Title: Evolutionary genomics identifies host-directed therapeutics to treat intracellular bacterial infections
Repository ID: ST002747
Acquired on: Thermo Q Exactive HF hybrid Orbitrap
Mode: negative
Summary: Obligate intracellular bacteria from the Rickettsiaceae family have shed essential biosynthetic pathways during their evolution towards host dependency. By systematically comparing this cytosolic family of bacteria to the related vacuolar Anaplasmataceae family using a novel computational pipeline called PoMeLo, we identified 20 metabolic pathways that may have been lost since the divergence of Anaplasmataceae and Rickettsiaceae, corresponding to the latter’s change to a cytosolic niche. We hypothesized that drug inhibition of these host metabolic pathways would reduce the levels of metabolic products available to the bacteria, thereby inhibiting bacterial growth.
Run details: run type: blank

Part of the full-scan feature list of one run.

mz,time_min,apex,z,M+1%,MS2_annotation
112.9854,1.30,3.6e8,1,4,
394.8904,1.30,2.2e7,1,6,
112.9854,1.31,6.1e8,1,2,
68.9957,1.31,5.4e7,1,1,
226.9783,1.31,3.0e7,1,5,C4HF6O4-
392.8953,1.31,1.5e6,-,-,
248.9603,1.31,1.3e6,-,-,
311.1686,1.31,4.4e7,1,19,C11-LAS; C17H28O3S [M-H]-
91.0037,1.31,9.9e6,-,-,
242.1761,1.31,7.8e6,1,14,C13H24NO3-
316.8742,1.31,2.7e6,1,7,
255.1601,1.31,2.5e6,1,16,
299.9189,1.31,1.7e6,-,-,
238.8582,1.31,1.2e6,-,-,
215.1287,1.31,1.1e6,-,-,
145.0869,1.31,9.3e5,-,-,
297.1528,1.32,2.8e7,1,17,
293.1428,1.32,4.7e6,1,15,C13H25O5S-
240.8552,1.32,7.9e5,-,-,
133.9916,1.33,8.7e5,-,-,C3H4NO3S-
189.8580,1.34,8.0e5,-,-,
137.0243,1.34,8.8e6,1,8,C7H5O3-
160.8419,1.34,2.0e6,-,-,
187.8609,1.34,1.1e6,-,-,
236.0961,1.35,3.3e7,1,9,C9H18NO4S-
157.0505,1.35,6.9e6,1,8,
162.8390,1.35,2.0e6,-,-,
131.0713,1.35,1.5e6,-,-,
113.0607,1.35,1.0e6,-,-,
382.0265,1.35,9.5e5,1,13,
143.0349,1.36,2.0e6,-,-,
152.9862,1.36,1.9e6,-,-,C3H5O5S-
201.1132,1.36,1.9e6,1,11,Sebacic acid; C10H18O4 [M-H]-
228.1604,1.36,1.5e6,1,12,C12H22NO3-
187.0975,1.37,1.7e7,1,9,Azelaic acid; C9H16O4 [M-H]-
196.0107,1.37,5.9e6,-,-,
197.8079,1.37,1.8e6,-,-,
195.8108,1.37,1.4e6,-,-,
199.8049,1.37,7.5e5,-,-,
173.0818,1.38,1.1e7,1,8,Suberic acid; C8H14O4 [M-H]-
129.0193,1.38,8.9e6,1,5,
82.9542,1.38,7.5e6,-,-,
84.9512,1.38,2.9e6,-,-,
181.9917,1.38,1.6e6,1,7,
214.1449,1.38,1.5e6,-,-,
85.0295,1.38,9.6e5,-,-,
207.0121,1.38,7.7e6,1,9,C10H7O3S-
115.0036,1.38,4.5e6,1,4,C4H3O4-
186.1135,1.38,3.0e6,1,8,
144.9917,1.38,1.4e6,-,-,
159.0662,1.38,1.1e6,1,10,
145.0505,1.38,9.7e5,-,-,
127.0011,1.38,8.6e5,-,-,
171.0121,1.39,7.8e6,1,8,
180.0335,1.39,5.0e6,1,5,C5H10NO4S-
167.9794,1.39,2.9e6,-,-,
82.9542,1.39,2.6e6,-,-,
236.0784,1.40,1.7e7,1,9,
146.9385,1.40,3.1e6,-,-,
318.0467,1.40,1.1e6,1,14,
148.0705,1.41,3.8e6,1,9,
146.9385,1.42,3.5e6,1,2,
61.9882,1.42,2.4e6,-,-,
214.8800,1.42,1.8e6,-,-,
336.8587,1.42,7.7e5,1,9,
91.0037,1.43,1.1e7,-,-,
132.8678,1.43,1.2e6,-,-,
134.8651,1.43,8.4e5,-,-,
91.0037,1.49,1.1e7,-,-,
61.9882,1.52,1.3e6,-,-,
137.0355,1.58,2.2e6,-,-,C6H5N2O2-
137.0355,1.61,3.8e6,-,-,C6H5N2O2-
160.8420,1.61,3.0e6,1,3,
61.9882,1.61,1.0e6,-,-,
89.0244,1.61,1.0e6,-,-,
164.8360,1.61,9.4e5,-,-,
257.8192,1.61,7.8e5,-,-,
255.8222,1.61,7.5e5,-,-,
91.0037,1.66,9.2e6,-,-,
137.0355,1.69,4.4e6,-,-,C6H5N2O2-
165.0192,1.69,4.1e6,-,-,
121.0294,1.69,8.5e5,1,8,
82.9542,1.70,1.3e6,-,-,
61.9882,1.70,1.2e6,-,-,
91.0037,1.72,9.9e6,-,-,
159.0662,1.72,2.4e6,1,7,
129.0193,1.72,1.2e6,1,5,
91.0037,1.73,1.1e7,-,-,
137.0355,1.73,4.9e6,1,6,C6H5N2O2-
197.8079,1.73,9.8e5,-,-,
195.8108,1.73,8.1e5,-,-,
61.9882,1.74,3.0e6,-,-,
115.0036,1.74,8.7e5,1,5,C4H3O4-
187.8610,1.76,4.6e6,1,2,
61.9883,1.79,1.7e7,-,-,
214.8799,1.79,1.4e7,1,2,
91.0036,1.79,1.2e7,-,-,
137.0355,1.79,4.8e6,-,-,C6H5N2O2-
212.8846,1.79,8.5e5,-,-,
168.8869,1.81,1.1e6,-,-,
